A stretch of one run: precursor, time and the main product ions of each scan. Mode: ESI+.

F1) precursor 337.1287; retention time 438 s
moz: 231.102, h: 146;
moz: 249.091, h: 103;
moz: 263.106, h: 147;
moz: 263.142, h: 121;
moz: 277.087, h: 113;
moz: 277.107, h: 122;
moz: 277.122, h: 225;
moz: 291.102, h: 116;
moz: 291.122, h: 186;
moz: 291.138, h: 168;
moz: 309.113, h: 136;
moz: 309.149, h: 155;
moz: 319.117, h: 125;
moz: 337.127, h: 999

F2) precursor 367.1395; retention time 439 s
moz: 123.117, h: 205;
moz: 129.074, h: 217;
moz: 173.133, h: 207;
moz: 279.102, h: 285;
moz: 279.137, h: 240;
moz: 293.118, h: 262;
moz: 307.096, h: 263;
moz: 307.134, h: 478;
moz: 321.149, h: 246;
moz: 331.193, h: 386;
moz: 335.131, h: 211;
moz: 339.122, h: 211;
moz: 339.158, h: 230;
moz: 367.137, h: 999

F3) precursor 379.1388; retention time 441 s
moz: 227.107, h: 63;
moz: 231.102, h: 55;
moz: 241.086, h: 61;
moz: 255.102, h: 59;
moz: 273.112, h: 78;
moz: 287.090, h: 63;
moz: 301.105, h: 88;
moz: 315.123, h: 57;
moz: 319.118, h: 60;
moz: 333.133, h: 66;
moz: 347.113, h: 55;
moz: 351.160, h: 60;
moz: 361.129, h: 63;
moz: 379.135, h: 999

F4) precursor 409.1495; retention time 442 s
moz: 153.055, h: 58;
moz: 201.091, h: 61;
moz: 213.091, h: 63;
moz: 217.086, h: 63;
moz: 229.086, h: 58;
moz: 271.097, h: 82;
moz: 285.112, h: 82;
moz: 303.327, h: 132;
moz: 303.349, h: 115;
moz: 321.113, h: 63;
moz: 321.149, h: 68;
moz: 377.172, h: 66;
moz: 391.155, h: 65;
moz: 409.148, h: 999

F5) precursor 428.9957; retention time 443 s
moz: 281.117, h: 612;
moz: 295.133, h: 613;
moz: 303.333, h: 583;
moz: 309.113, h: 647;
moz: 323.128, h: 715;
moz: 341.139, h: 659;
moz: 351.123, h: 588;
moz: 355.117, h: 655;
moz: 355.153, h: 549;
moz: 365.138, h: 653;
moz: 369.131, h: 999;
moz: 383.149, h: 602;
moz: 411.145, h: 751;
moz: 411.182, h: 702

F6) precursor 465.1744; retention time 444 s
moz: 83.050, h: 53;
moz: 163.075, h: 60;
moz: 241.122, h: 49;
moz: 295.097, h: 58;
moz: 295.133, h: 50;
moz: 303.336, h: 52;
moz: 331.134, h: 51;
moz: 359.148, h: 49;
moz: 383.150, h: 49;
moz: 405.164, h: 94;
moz: 433.159, h: 108;
moz: 447.130, h: 72;
moz: 447.166, h: 87;
moz: 465.175, h: 999

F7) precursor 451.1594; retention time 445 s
moz: 109.065, h: 40;
moz: 219.145, h: 77;
moz: 225.091, h: 48;
moz: 243.102, h: 48;
moz: 267.102, h: 44;
moz: 281.115, h: 44;
moz: 285.113, h: 39;
moz: 303.344, h: 99;
moz: 391.155, h: 39;
moz: 419.146, h: 59;
moz: 419.183, h: 87;
moz: 433.161, h: 67;
moz: 433.194, h: 52;
moz: 451.158, h: 999

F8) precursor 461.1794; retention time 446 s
moz: 219.272, h: 78;
moz: 239.107, h: 79;
moz: 279.101, h: 72;
moz: 303.341, h: 139;
moz: 309.111, h: 73;
moz: 323.093, h: 72;
moz: 323.128, h: 87;
moz: 355.154, h: 81;
moz: 383.113, h: 70;
moz: 429.123, h: 86;
moz: 429.164, h: 127;
moz: 443.136, h: 93;
moz: 443.174, h: 113;
moz: 461.182, h: 999

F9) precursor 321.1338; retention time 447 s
moz: 173.096, h: 116;
moz: 201.091, h: 108;
moz: 215.107, h: 166;
moz: 229.086, h: 108;
moz: 233.081, h: 101;
moz: 233.117, h: 108;
moz: 243.102, h: 133;
moz: 261.076, h: 114;
moz: 261.112, h: 201;
moz: 261.126, h: 126;
moz: 275.127, h: 180;
moz: 293.117, h: 113;
moz: 303.120, h: 148;
moz: 321.132, h: 999

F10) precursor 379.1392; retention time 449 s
moz: 217.925, h: 74;
moz: 227.107, h: 69;
moz: 231.102, h: 75;
moz: 241.086, h: 68;
moz: 259.096, h: 80;
moz: 273.112, h: 79;
moz: 303.335, h: 106;
moz: 319.117, h: 69;
moz: 319.136, h: 114;
moz: 333.133, h: 90;
moz: 347.126, h: 82;
moz: 361.125, h: 94;
moz: 361.165, h: 72;
moz: 379.134, h: 999

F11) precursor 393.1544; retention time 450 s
moz: 185.096, h: 65;
moz: 201.091, h: 66;
moz: 227.107, h: 76;
moz: 241.086, h: 58;
moz: 255.101, h: 74;
moz: 273.112, h: 71;
moz: 287.127, h: 87;
moz: 315.119, h: 93;
moz: 319.133, h: 63;
moz: 333.148, h: 88;
moz: 347.150, h: 68;
moz: 361.140, h: 75;
moz: 375.140, h: 101;
moz: 393.153, h: 999

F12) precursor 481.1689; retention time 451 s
moz: 109.065, h: 48;
moz: 125.060, h: 53;
moz: 167.070, h: 50;
moz: 173.096, h: 54;
moz: 189.055, h: 55;
moz: 201.092, h: 63;
moz: 217.086, h: 54;
moz: 257.117, h: 55;
moz: 301.107, h: 62;
moz: 303.343, h: 85;
moz: 417.163, h: 55;
moz: 435.133, h: 57;
moz: 435.175, h: 48;
moz: 481.168, h: 999

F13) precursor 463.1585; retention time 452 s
moz: 189.092, h: 41;
moz: 229.086, h: 41;
moz: 239.106, h: 41;
moz: 255.102, h: 47;
moz: 297.112, h: 55;
moz: 303.337, h: 110;
moz: 325.144, h: 46;
moz: 357.132, h: 50;
moz: 385.129, h: 81;
moz: 417.155, h: 71;
moz: 431.139, h: 71;
moz: 445.152, h: 72;
moz: 445.187, h: 43;
moz: 463.159, h: 999

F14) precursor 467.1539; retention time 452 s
moz: 123.081, h: 53;
moz: 125.060, h: 63;
moz: 139.076, h: 57;
moz: 173.095, h: 52;
moz: 189.091, h: 56;
moz: 231.102, h: 67;
moz: 239.107, h: 52;
moz: 253.124, h: 55;
moz: 269.117, h: 60;
moz: 303.340, h: 96;
moz: 361.144, h: 63;
moz: 435.177, h: 86;
moz: 449.196, h: 81;
moz: 467.153, h: 999

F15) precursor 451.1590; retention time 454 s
moz: 145.102, h: 45;
moz: 219.146, h: 114;
moz: 231.102, h: 51;
moz: 257.081, h: 50;
moz: 303.327, h: 66;
moz: 303.348, h: 75;
moz: 345.133, h: 52;
moz: 359.126, h: 58;
moz: 373.128, h: 46;
moz: 391.189, h: 44;
moz: 419.141, h: 114;
moz: 419.180, h: 47;
moz: 433.148, h: 57;
moz: 451.159, h: 999

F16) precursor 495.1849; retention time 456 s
moz: 95.050, h: 72;
moz: 109.028, h: 66;
moz: 111.044, h: 67;
moz: 119.086, h: 88;
moz: 121.065, h: 64;
moz: 177.091, h: 75;
moz: 187.076, h: 68;
moz: 229.085, h: 115;
moz: 263.107, h: 64;
moz: 303.341, h: 108;
moz: 311.128, h: 65;
moz: 463.121, h: 83;
moz: 477.188, h: 82;
moz: 495.184, h: 999

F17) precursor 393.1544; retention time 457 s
moz: 201.091, h: 57;
moz: 227.107, h: 77;
moz: 245.118, h: 62;
moz: 259.097, h: 63;
moz: 273.112, h: 56;
moz: 303.340, h: 83;
moz: 315.123, h: 72;
moz: 333.133, h: 66;
moz: 333.149, h: 61;
moz: 347.150, h: 69;
moz: 361.133, h: 62;
moz: 361.138, h: 65;
moz: 375.141, h: 80;
moz: 393.153, h: 999

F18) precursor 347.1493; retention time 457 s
moz: 213.091, h: 103;
moz: 227.107, h: 119;
moz: 241.086, h: 100;
moz: 241.122, h: 136;
moz: 259.097, h: 87;
moz: 259.133, h: 87;
moz: 269.117, h: 108;
moz: 273.112, h: 103;
moz: 287.091, h: 118;
moz: 287.126, h: 165;
moz: 301.106, h: 89;
moz: 301.143, h: 168;
moz: 329.136, h: 140;
moz: 347.146, h: 999

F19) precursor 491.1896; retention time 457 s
moz: 189.092, h: 66;
moz: 243.139, h: 59;
moz: 253.086, h: 59;
moz: 293.117, h: 61;
moz: 303.337, h: 74;
moz: 321.151, h: 70;
moz: 325.144, h: 60;
moz: 367.155, h: 65;
moz: 413.126, h: 60;
moz: 431.137, h: 65;
moz: 431.175, h: 60;
moz: 473.185, h: 105;
moz: 473.226, h: 60;
moz: 491.193, h: 999

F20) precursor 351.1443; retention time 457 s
moz: 219.103, h: 87;
moz: 231.102, h: 96;
moz: 245.117, h: 103;
moz: 263.107, h: 97;
moz: 273.112, h: 96;
moz: 277.123, h: 94;
moz: 291.102, h: 106;
moz: 291.122, h: 94;
moz: 291.138, h: 132;
moz: 305.117, h: 122;
moz: 305.138, h: 90;
moz: 323.129, h: 92;
moz: 333.133, h: 113;
moz: 351.143, h: 999

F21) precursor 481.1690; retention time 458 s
moz: 123.081, h: 49;
moz: 132.028, h: 44;
moz: 167.034, h: 42;
moz: 177.090, h: 51;
moz: 181.086, h: 46;
moz: 189.091, h: 47;
moz: 207.102, h: 47;
moz: 217.086, h: 42;
moz: 233.131, h: 46;
moz: 249.076, h: 49;
moz: 303.342, h: 68;
moz: 445.149, h: 45;
moz: 449.144, h: 46;
moz: 481.168, h: 999

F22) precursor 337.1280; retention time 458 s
moz: 217.086, h: 42;
moz: 231.102, h: 48;
moz: 249.128, h: 38;
moz: 259.097, h: 40;
moz: 263.107, h: 54;
moz: 263.142, h: 49;
moz: 277.107, h: 60;
moz: 277.123, h: 78;
moz: 291.102, h: 38;
moz: 291.139, h: 68;
moz: 309.112, h: 57;
moz: 309.148, h: 55;
moz: 319.133, h: 46;
moz: 337.126, h: 999

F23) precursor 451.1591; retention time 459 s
moz: 135.080, h: 48;
moz: 171.080, h: 41;
moz: 219.950, h: 69;
moz: 225.090, h: 41;
moz: 251.106, h: 38;
moz: 285.112, h: 48;
moz: 303.326, h: 58;
moz: 303.346, h: 46;
moz: 329.137, h: 38;
moz: 373.127, h: 41;
moz: 419.140, h: 56;
moz: 419.180, h: 40;
moz: 433.151, h: 69;
moz: 451.158, h: 999

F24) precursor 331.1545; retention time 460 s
moz: 211.112, h: 110;
moz: 225.091, h: 118;
moz: 225.127, h: 96;
moz: 229.122, h: 94;
moz: 239.107, h: 100;
moz: 243.102, h: 162;
moz: 257.117, h: 144;
moz: 271.096, h: 190;
moz: 271.132, h: 193;
moz: 285.112, h: 147;
moz: 285.149, h: 147;
moz: 313.106, h: 98;
moz: 313.142, h: 132;
moz: 331.150, h: 999

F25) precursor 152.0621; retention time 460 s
moz: 92.050, h: 42;
moz: 96.081, h: 27;
moz: 106.074, h: 31;
moz: 124.022, h: 47;
moz: 124.076, h: 76;
moz: 124.084, h: 48;
moz: 124.112, h: 20;
moz: 152.062, h: 999

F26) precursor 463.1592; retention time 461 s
moz: 219.030, h: 42;
moz: 219.042, h: 45;
moz: 265.122, h: 41;
moz: 269.117, h: 43;
moz: 281.117, h: 49;
moz: 303.331, h: 92;
moz: 315.123, h: 39;
moz: 403.142, h: 44;
moz: 417.153, h: 55;
moz: 431.137, h: 50;
moz: 431.177, h: 45;
moz: 445.152, h: 89;
moz: 445.186, h: 42;
moz: 463.158, h: 999

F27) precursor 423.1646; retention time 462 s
moz: 123.081, h: 49;
moz: 173.096, h: 60;
moz: 185.096, h: 47;
moz: 220.113, h: 83;
moz: 243.101, h: 53;
moz: 257.081, h: 46;
moz: 257.117, h: 63;
moz: 285.111, h: 50;
moz: 299.127, h: 53;
moz: 303.346, h: 61;
moz: 345.133, h: 69;
moz: 391.189, h: 53;
moz: 405.158, h: 75;
moz: 423.164, h: 999

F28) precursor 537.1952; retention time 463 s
moz: 95.050, h: 85;
moz: 123.044, h: 68;
moz: 147.080, h: 77;
moz: 156.102, h: 121;
moz: 175.075, h: 73;
moz: 218.242, h: 85;
moz: 218.255, h: 186;
moz: 231.101, h: 70;
moz: 231.135, h: 105;
moz: 239.107, h: 75;
moz: 303.327, h: 137;
moz: 303.348, h: 148;
moz: 505.178, h: 75;
moz: 537.196, h: 999

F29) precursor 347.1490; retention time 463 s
moz: 213.091, h: 99;
moz: 227.107, h: 136;
moz: 241.086, h: 103;
moz: 241.123, h: 109;
moz: 259.133, h: 95;
moz: 269.117, h: 114;
moz: 273.112, h: 102;
moz: 283.133, h: 90;
moz: 287.090, h: 130;
moz: 287.127, h: 174;
moz: 301.107, h: 129;
moz: 301.143, h: 149;
moz: 329.135, h: 129;
moz: 347.146, h: 999

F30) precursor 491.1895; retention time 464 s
moz: 135.081, h: 57;
moz: 187.076, h: 59;
moz: 293.154, h: 59;
moz: 303.340, h: 80;
moz: 307.133, h: 55;
moz: 343.116, h: 56;
moz: 413.125, h: 56;
moz: 413.162, h: 55;
moz: 445.188, h: 66;
moz: 459.131, h: 77;
moz: 459.175, h: 74;
moz: 473.146, h: 98;
moz: 473.184, h: 122;
moz: 491.191, h: 999

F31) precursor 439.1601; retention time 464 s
moz: 93.070, h: 82;
moz: 123.081, h: 75;
moz: 135.081, h: 77;
moz: 147.080, h: 76;
moz: 171.080, h: 79;
moz: 191.070, h: 82;
moz: 218.932, h: 174;
moz: 269.118, h: 120;
moz: 303.332, h: 211;
moz: 337.106, h: 78;
moz: 379.155, h: 99;
moz: 393.171, h: 86;
moz: 421.198, h: 135;
moz: 439.155, h: 999

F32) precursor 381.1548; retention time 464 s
moz: 148.112, h: 88;
moz: 243.101, h: 91;
moz: 279.102, h: 98;
moz: 281.201, h: 212;
moz: 293.118, h: 143;
moz: 303.122, h: 97;
moz: 303.345, h: 108;
moz: 307.134, h: 200;
moz: 321.113, h: 126;
moz: 321.132, h: 87;
moz: 321.151, h: 142;
moz: 335.129, h: 146;
moz: 335.165, h: 115;
moz: 381.150, h: 999

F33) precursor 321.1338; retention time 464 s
moz: 173.096, h: 89;
moz: 201.091, h: 145;
moz: 215.107, h: 124;
moz: 229.086, h: 86;
moz: 233.117, h: 90;
moz: 243.102, h: 105;
moz: 261.075, h: 88;
moz: 261.112, h: 163;
moz: 261.126, h: 99;
moz: 275.127, h: 124;
moz: 293.118, h: 103;
moz: 293.154, h: 85;
moz: 303.122, h: 121;
moz: 321.132, h: 999

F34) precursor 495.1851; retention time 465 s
moz: 97.029, h: 70;
moz: 121.102, h: 63;
moz: 137.060, h: 59;
moz: 175.076, h: 74;
moz: 239.106, h: 72;
moz: 241.085, h: 61;
moz: 265.122, h: 62;
moz: 303.332, h: 99;
moz: 303.350, h: 64;
moz: 347.129, h: 62;
moz: 431.177, h: 56;
moz: 463.176, h: 62;
moz: 463.210, h: 70;
moz: 495.185, h: 999

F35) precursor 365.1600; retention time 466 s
moz: 173.097, h: 98;
moz: 213.091, h: 108;
moz: 259.096, h: 106;
moz: 273.112, h: 112;
moz: 287.127, h: 111;
moz: 291.138, h: 118;
moz: 305.098, h: 129;
moz: 305.117, h: 168;
moz: 305.138, h: 143;
moz: 305.157, h: 102;
moz: 319.154, h: 113;
moz: 337.144, h: 148;
moz: 347.150, h: 139;
moz: 365.155, h: 999

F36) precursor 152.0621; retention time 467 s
moz: 82.066, h: 18;
moz: 95.086, h: 15;
moz: 96.081, h: 24;
moz: 106.074, h: 14;
moz: 110.060, h: 18;
moz: 110.068, h: 18;
moz: 124.022, h: 20;
moz: 124.076, h: 55;
moz: 124.084, h: 32;
moz: 124.112, h: 29;
moz: 141.933, h: 14;
moz: 152.062, h: 999

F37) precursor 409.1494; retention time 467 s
moz: 109.065, h: 55;
moz: 185.096, h: 60;
moz: 187.075, h: 53;
moz: 201.091, h: 56;
moz: 227.107, h: 50;
moz: 243.102, h: 50;
moz: 271.097, h: 54;
moz: 289.107, h: 53;
moz: 303.123, h: 57;
moz: 303.346, h: 51;
moz: 349.128, h: 62;
moz: 381.132, h: 52;
moz: 381.171, h: 51;
moz: 409.145, h: 999

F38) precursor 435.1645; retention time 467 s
moz: 218.120, h: 101;
moz: 239.107, h: 40;
moz: 269.117, h: 48;
moz: 283.133, h: 42;
moz: 297.112, h: 52;
moz: 303.332, h: 97;
moz: 315.122, h: 40;
moz: 339.123, h: 39;
moz: 357.133, h: 55;
moz: 375.144, h: 69;
moz: 389.160, h: 58;
moz: 417.155, h: 75;
moz: 417.191, h: 40;
moz: 435.164, h: 999

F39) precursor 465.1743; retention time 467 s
moz: 121.065, h: 42;
moz: 151.076, h: 55;
moz: 181.085, h: 37;
moz: 197.096, h: 36;
moz: 227.107, h: 46;
moz: 239.107, h: 49;
moz: 255.102, h: 37;
moz: 303.345, h: 37;
moz: 403.174, h: 44;
moz: 433.158, h: 49;
moz: 433.198, h: 47;
moz: 447.168, h: 68;
moz: 447.215, h: 36;
moz: 465.173, h: 999

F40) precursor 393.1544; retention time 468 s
moz: 227.107, h: 75;
moz: 229.086, h: 56;
moz: 245.117, h: 56;
moz: 255.101, h: 67;
moz: 269.117, h: 60;
moz: 273.112, h: 61;
moz: 287.127, h: 67;
moz: 303.341, h: 95;
moz: 315.120, h: 78;
moz: 333.133, h: 77;
moz: 343.117, h: 61;
moz: 347.148, h: 67;
moz: 375.144, h: 79;
moz: 393.153, h: 999

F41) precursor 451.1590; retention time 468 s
moz: 121.065, h: 44;
moz: 147.081, h: 42;
moz: 159.080, h: 38;
moz: 163.075, h: 40;
moz: 171.117, h: 44;
moz: 185.096, h: 44;
moz: 215.106, h: 44;
moz: 220.198, h: 50;
moz: 220.211, h: 55;
moz: 303.340, h: 88;
moz: 313.108, h: 50;
moz: 419.142, h: 38;
moz: 419.181, h: 39;
moz: 451.158, h: 999

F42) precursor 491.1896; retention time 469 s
moz: 217.826, h: 160;
moz: 220.098, h: 67;
moz: 252.123, h: 108;
moz: 276.973, h: 95;
moz: 303.335, h: 198;
moz: 341.113, h: 323;
moz: 399.150, h: 58;
moz: 405.167, h: 73;
moz: 417.167, h: 152;
moz: 427.151, h: 151;
moz: 459.174, h: 126;
moz: 473.146, h: 80;
moz: 473.180, h: 60;
moz: 491.194, h: 999

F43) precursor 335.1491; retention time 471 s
moz: 201.091, h: 95;
moz: 215.107, h: 102;
moz: 229.086, h: 90;
moz: 229.123, h: 91;
moz: 243.101, h: 78;
moz: 257.117, h: 98;
moz: 261.112, h: 80;
moz: 275.091, h: 127;
moz: 275.127, h: 129;
moz: 289.106, h: 95;
moz: 289.143, h: 123;
moz: 307.134, h: 88;
moz: 317.135, h: 112;
moz: 335.148, h: 999

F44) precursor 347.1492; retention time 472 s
moz: 213.091, h: 96;
moz: 227.107, h: 126;
moz: 241.122, h: 132;
moz: 255.101, h: 91;
moz: 259.097, h: 95;
moz: 259.133, h: 83;
moz: 269.117, h: 117;
moz: 273.112, h: 105;
moz: 283.133, h: 80;
moz: 287.091, h: 141;
moz: 287.126, h: 165;
moz: 301.143, h: 174;
moz: 329.136, h: 131;
moz: 347.145, h: 999

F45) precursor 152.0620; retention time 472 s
moz: 71.093, h: 12;
moz: 95.086, h: 17;
moz: 96.081, h: 13;
moz: 110.060, h: 14;
moz: 110.068, h: 28;
moz: 124.022, h: 26;
moz: 124.076, h: 45;
moz: 124.084, h: 19;
moz: 124.113, h: 15;
moz: 134.059, h: 13;
moz: 134.104, h: 16;
moz: 152.062, h: 999

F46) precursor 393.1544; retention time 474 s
moz: 213.091, h: 51;
moz: 227.107, h: 71;
moz: 231.102, h: 56;
moz: 241.086, h: 49;
moz: 269.117, h: 54;
moz: 273.113, h: 60;
moz: 287.127, h: 81;
moz: 303.336, h: 86;
moz: 315.121, h: 67;
moz: 333.134, h: 72;
moz: 347.149, h: 49;
moz: 365.174, h: 54;
moz: 375.140, h: 80;
moz: 393.153, h: 999

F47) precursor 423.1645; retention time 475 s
moz: 83.050, h: 61;
moz: 109.065, h: 52;
moz: 185.096, h: 52;
moz: 217.086, h: 61;
moz: 225.091, h: 58;
moz: 241.123, h: 54;
moz: 243.102, h: 53;
moz: 257.117, h: 63;
moz: 285.112, h: 55;
moz: 303.347, h: 96;
moz: 327.122, h: 70;
moz: 391.149, h: 90;
moz: 405.154, h: 69;
moz: 423.163, h: 999

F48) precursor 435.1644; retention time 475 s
moz: 218.035, h: 80;
moz: 227.107, h: 61;
moz: 241.086, h: 45;
moz: 241.123, h: 43;
moz: 253.122, h: 52;
moz: 255.102, h: 41;
moz: 303.331, h: 96;
moz: 311.128, h: 47;
moz: 357.133, h: 52;
moz: 371.149, h: 47;
moz: 375.143, h: 43;
moz: 389.159, h: 48;
moz: 417.154, h: 61;
moz: 435.163, h: 999

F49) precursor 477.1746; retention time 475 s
moz: 53.018, h: 36;
moz: 53.019, h: 39;
moz: 177.091, h: 38;
moz: 303.343, h: 38;
moz: 353.138, h: 35;
moz: 357.133, h: 41;
moz: 381.133, h: 35;
moz: 399.145, h: 53;
moz: 417.122, h: 42;
moz: 417.153, h: 44;
moz: 445.158, h: 65;
moz: 445.195, h: 44;
moz: 459.168, h: 60;
moz: 477.173, h: 999

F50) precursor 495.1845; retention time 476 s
moz: 149.060, h: 60;
moz: 159.080, h: 68;
moz: 171.117, h: 71;
moz: 177.091, h: 61;
moz: 185.096, h: 66;
moz: 225.092, h: 58;
moz: 243.101, h: 61;
moz: 251.143, h: 69;
moz: 303.333, h: 76;
moz: 305.117, h: 60;
moz: 313.144, h: 81;
moz: 319.133, h: 69;
moz: 451.156, h: 56;
moz: 495.184, h: 999

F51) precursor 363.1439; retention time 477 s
moz: 173.096, h: 62;
moz: 215.107, h: 74;
moz: 243.101, h: 118;
moz: 257.117, h: 90;
moz: 271.133, h: 64;
moz: 275.128, h: 60;
moz: 285.112, h: 128;
moz: 299.127, h: 64;
moz: 303.119, h: 134;
moz: 317.137, h: 120;
moz: 331.118, h: 72;
moz: 345.132, h: 136;
moz: 345.167, h: 76;
moz: 363.140, h: 999

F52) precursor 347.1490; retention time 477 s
moz: 199.112, h: 78;
moz: 213.091, h: 86;
moz: 227.107, h: 100;
moz: 241.086, h: 88;
moz: 241.122, h: 111;
moz: 255.101, h: 85;
moz: 269.117, h: 92;
moz: 273.111, h: 86;
moz: 287.091, h: 107;
moz: 287.127, h: 164;
moz: 301.107, h: 76;
moz: 301.143, h: 155;
moz: 329.137, h: 133;
moz: 347.146, h: 999

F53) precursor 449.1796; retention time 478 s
moz: 218.924, h: 66;
moz: 255.102, h: 46;
moz: 269.118, h: 58;
moz: 283.134, h: 45;
moz: 297.113, h: 45;
moz: 303.326, h: 55;
moz: 303.348, h: 66;
moz: 325.143, h: 47;
moz: 385.164, h: 48;
moz: 389.160, h: 59;
moz: 417.161, h: 71;
moz: 431.134, h: 78;
moz: 431.170, h: 82;
moz: 449.180, h: 999

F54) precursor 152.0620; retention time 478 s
moz: 92.058, h: 14;
moz: 96.081, h: 20;
moz: 97.093, h: 14;
moz: 110.060, h: 26;
moz: 110.069, h: 18;
moz: 124.076, h: 30;
moz: 124.084, h: 35;
moz: 124.112, h: 46;
moz: 152.062, h: 999

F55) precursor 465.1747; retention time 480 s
moz: 107.086, h: 45;
moz: 173.096, h: 59;
moz: 187.075, h: 44;
moz: 219.753, h: 95;
moz: 237.127, h: 49;
moz: 253.122, h: 49;
moz: 257.082, h: 44;
moz: 271.097, h: 46;
moz: 285.112, h: 56;
moz: 303.340, h: 119;
moz: 421.181, h: 50;
moz: 433.112, h: 48;
moz: 447.162, h: 95;
moz: 465.173, h: 999

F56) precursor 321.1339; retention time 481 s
moz: 173.096, h: 85;
moz: 187.112, h: 86;
moz: 201.091, h: 97;
moz: 215.107, h: 112;
moz: 229.086, h: 93;
moz: 243.102, h: 99;
moz: 247.096, h: 85;
moz: 261.075, h: 84;
moz: 261.112, h: 137;
moz: 261.127, h: 85;
moz: 275.127, h: 108;
moz: 293.117, h: 93;
moz: 303.120, h: 93;
moz: 321.132, h: 999

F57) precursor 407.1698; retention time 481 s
moz: 201.091, h: 60;
moz: 227.106, h: 64;
moz: 259.097, h: 56;
moz: 269.081, h: 60;
moz: 269.117, h: 77;
moz: 273.112, h: 59;
moz: 283.097, h: 56;
moz: 287.091, h: 58;
moz: 301.107, h: 65;
moz: 329.138, h: 57;
moz: 347.108, h: 100;
moz: 361.165, h: 76;
moz: 389.157, h: 106;
moz: 407.169, h: 999

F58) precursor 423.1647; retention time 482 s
moz: 199.112, h: 50;
moz: 211.112, h: 63;
moz: 213.128, h: 50;
moz: 215.106, h: 52;
moz: 218.840, h: 99;
moz: 267.102, h: 59;
moz: 275.107, h: 49;
moz: 285.112, h: 53;
moz: 289.123, h: 54;
moz: 299.128, h: 57;
moz: 303.338, h: 129;
moz: 313.107, h: 48;
moz: 327.123, h: 51;
moz: 423.163, h: 999

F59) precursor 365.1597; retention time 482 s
moz: 213.090, h: 80;
moz: 217.086, h: 88;
moz: 231.102, h: 84;
moz: 245.117, h: 115;
moz: 273.112, h: 82;
moz: 277.122, h: 126;
moz: 287.128, h: 97;
moz: 305.101, h: 84;
moz: 305.117, h: 114;
moz: 305.156, h: 79;
moz: 319.134, h: 103;
moz: 319.173, h: 90;
moz: 347.149, h: 80;
moz: 365.156, h: 999

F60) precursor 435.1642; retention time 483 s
moz: 177.092, h: 50;
moz: 227.107, h: 49;
moz: 269.118, h: 44;
moz: 283.133, h: 42;
moz: 297.112, h: 58;
moz: 303.344, h: 45;
moz: 311.128, h: 43;
moz: 329.137, h: 45;
moz: 375.143, h: 51;
moz: 389.122, h: 42;
moz: 389.160, h: 57;
moz: 403.144, h: 69;
moz: 417.155, h: 61;
moz: 435.163, h: 999

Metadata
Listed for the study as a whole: Synechococcus, environmental samples
Acquired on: Orbitrap QExactive HF
Preparation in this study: Solid-phase extracted DOM and algal extracts, reversed-phase LC, Orbitrap Q Exactive HF, positive mode MS2.
Sample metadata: material: marine DOM
Data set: DOM Interlab-LCMS 2021 - lab15
Repository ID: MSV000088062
